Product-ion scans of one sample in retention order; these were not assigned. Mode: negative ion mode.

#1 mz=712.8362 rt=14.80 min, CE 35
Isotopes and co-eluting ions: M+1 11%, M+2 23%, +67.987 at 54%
304.9145;100 174.9564;66 372.9019;25 107.0647;15
466.5160;14 235.0863;13 239.2845;12 243.1621;11
371.1571;11

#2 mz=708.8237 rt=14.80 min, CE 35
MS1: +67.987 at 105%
164.9275;100 174.9556;64 368.8901;42 661.3079;38
232.9156;37 505.1528;36 388.2378;34 301.7221;34
201.0265;34 275.2011;33 258.1207;33 202.8124;33
406.5016;33 110.1072;30

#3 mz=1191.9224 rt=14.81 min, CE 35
1013.8204;100 1055.8665;78 997.7794;20 429.1920;10
365.3257;10 258.2431;10 152.9684;9 191.0168;8
160.1661;8 109.9648;6

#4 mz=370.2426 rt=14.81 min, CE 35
112.9851;100 301.8094;63 71.0034;55 90.0034;53

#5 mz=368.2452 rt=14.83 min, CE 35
324.0916;100 224.0762;60 251.9983;37 350.2318;36
279.7896;31 106.9851;31 217.1007;30 94.0332;30

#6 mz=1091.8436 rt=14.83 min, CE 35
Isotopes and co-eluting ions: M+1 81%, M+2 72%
936.8380;100 363.7860;98 1053.4974;92 172.9910;84
179.0307;73 121.8912;57

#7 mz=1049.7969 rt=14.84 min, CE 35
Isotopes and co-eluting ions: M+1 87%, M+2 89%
718.1451;100 435.8207;87 619.4853;87 313.3300;84
400.7156;82 176.7950;72 176.8843;70 110.0884;57

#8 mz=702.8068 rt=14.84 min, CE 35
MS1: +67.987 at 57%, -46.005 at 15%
174.9563;100 304.9143;77 164.9274;65 294.8851;64
430.8600;44 266.8335;39 295.0788;39 336.2748;38
141.8334;37 153.8487;37 350.1454;34

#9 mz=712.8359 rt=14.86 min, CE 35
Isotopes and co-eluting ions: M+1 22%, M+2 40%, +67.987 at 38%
304.9144;100 174.9561;51 440.8896;22 112.9855;18
276.1701;14 205.1297;13 352.1261;13 475.9753;13

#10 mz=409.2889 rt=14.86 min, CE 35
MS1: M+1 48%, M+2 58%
227.8913;100 158.9572;93 148.0029;88 135.9940;86

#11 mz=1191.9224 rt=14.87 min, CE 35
1013.8209;100 1055.8665;80 997.7841;23 923.7651;16
804.3309;15 945.1928;15 1061.4952;14 416.1009;13
962.5242;13 657.4470;12 1161.9250;12 457.6602;12
450.4035;12 434.0403;11 392.9877;11 212.8828;10
161.9171;9

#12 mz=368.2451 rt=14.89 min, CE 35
324.0912;100 296.0971;50 341.9546;38 71.0390;38
92.0832;38 194.8440;37 205.1694;36 87.0219;36
121.0843;36 66.0798;34 204.9447;34 77.0123;33

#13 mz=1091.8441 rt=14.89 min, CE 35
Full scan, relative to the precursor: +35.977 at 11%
801.3813;100 544.8563;86 291.1629;82 200.2328;79
241.1252;77 143.8289;62 108.8686;52

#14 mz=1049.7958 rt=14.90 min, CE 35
366.1774;100 1013.3755;99 957.3344;95 963.3940;95
391.4190;83 211.8408;81 175.2185;75 276.1267;73
173.1820;70 120.9549;68 138.0313;68 185.1676;67
133.0331;63 129.1288;63 114.1267;56 105.8649;54
107.0427;51

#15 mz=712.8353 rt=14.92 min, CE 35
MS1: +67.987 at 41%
304.9144;100 174.9563;62 372.9023;24 522.3852;16
364.9798;15 440.8902;15 106.9903;15 299.9048;14
178.9808;12 91.0689;12 290.9816;12 144.9288;12
111.1279;12

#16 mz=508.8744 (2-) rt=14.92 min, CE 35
304.9122;100 173.4046;55 174.9550;55 372.8993;12
146.9601;5 828.3583;4

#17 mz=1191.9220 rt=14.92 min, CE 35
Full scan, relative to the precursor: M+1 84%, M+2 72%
1013.8184;100 1055.8669;66 997.7877;20 844.9811;10
551.9921;10 670.4597;9 275.9662;9 321.7978;8
205.9811;8 168.8081;7 142.9392;7 130.0787;7
149.9463;6

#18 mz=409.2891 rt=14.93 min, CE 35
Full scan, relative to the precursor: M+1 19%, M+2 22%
304.2511;100 176.8820;94 272.7615;93 210.8421;86
256.7952;86

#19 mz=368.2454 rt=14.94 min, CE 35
296.0972;100 224.0757;50 236.0406;40 341.2868;37
263.8934;37 143.1783;36

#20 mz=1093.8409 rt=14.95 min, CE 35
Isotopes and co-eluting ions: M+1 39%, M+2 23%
476.1556;100 758.0836;100 765.3477;92 577.5750;90
203.9070;89 359.2995;88 438.5021;87 526.7846;87
317.1685;85 188.8356;77 402.3879;73 175.7905;72
124.0576;62 110.8449;54

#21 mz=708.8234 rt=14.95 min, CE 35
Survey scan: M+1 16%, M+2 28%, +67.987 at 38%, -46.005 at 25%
174.9563;100 164.9274;84 232.9145;51 405.7120;43
368.8881;41 160.8086;38 356.7159;32 92.0064;31
163.1623;31 187.1211;30 184.2147;29 434.8112;29
124.8286;28 127.1062;27

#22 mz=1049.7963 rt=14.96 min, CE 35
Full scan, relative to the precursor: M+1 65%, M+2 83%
629.6592;100 318.3741;92 342.9095;91 334.2810;86
252.8653;82 124.8333;70 127.9136;60

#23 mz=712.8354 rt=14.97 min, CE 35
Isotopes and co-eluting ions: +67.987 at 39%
304.9147;100 174.9564;65 372.9013;29 106.9688;15
166.2151;15 354.6848;15 165.8745;13 88.0411;13

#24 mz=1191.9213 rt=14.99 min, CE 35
1055.8672;100 1013.8198;95 1138.7861;17 508.4653;15
997.7939;14 704.4731;13 239.7670;13 469.8451;12
611.1326;12 221.0697;11 150.9561;10 141.1739;9

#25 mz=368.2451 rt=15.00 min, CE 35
324.0923;100 224.0752;90 296.0972;79 264.0333;66
194.0331;63 288.8066;61 238.7902;57 194.0228;57
286.7492;54

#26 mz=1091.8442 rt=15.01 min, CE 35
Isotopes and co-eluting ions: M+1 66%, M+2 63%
296.0994;100 846.6125;96 840.1605;91 460.3153;88
811.8501;85 464.1489;83 512.8137;76 289.3340;75
327.9759;71 145.1705;68 175.8667;62 162.8526;61
107.0095;54

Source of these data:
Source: Homo sapiens
Mass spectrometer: Obitrap ID-X Tribrid
Run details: clinical group: deceased body donor; material: tibial bone; method: HILIC, negative ESI, metabolomics; time: 872 days post-mortem; decomposition stage: Skeletonised
Study: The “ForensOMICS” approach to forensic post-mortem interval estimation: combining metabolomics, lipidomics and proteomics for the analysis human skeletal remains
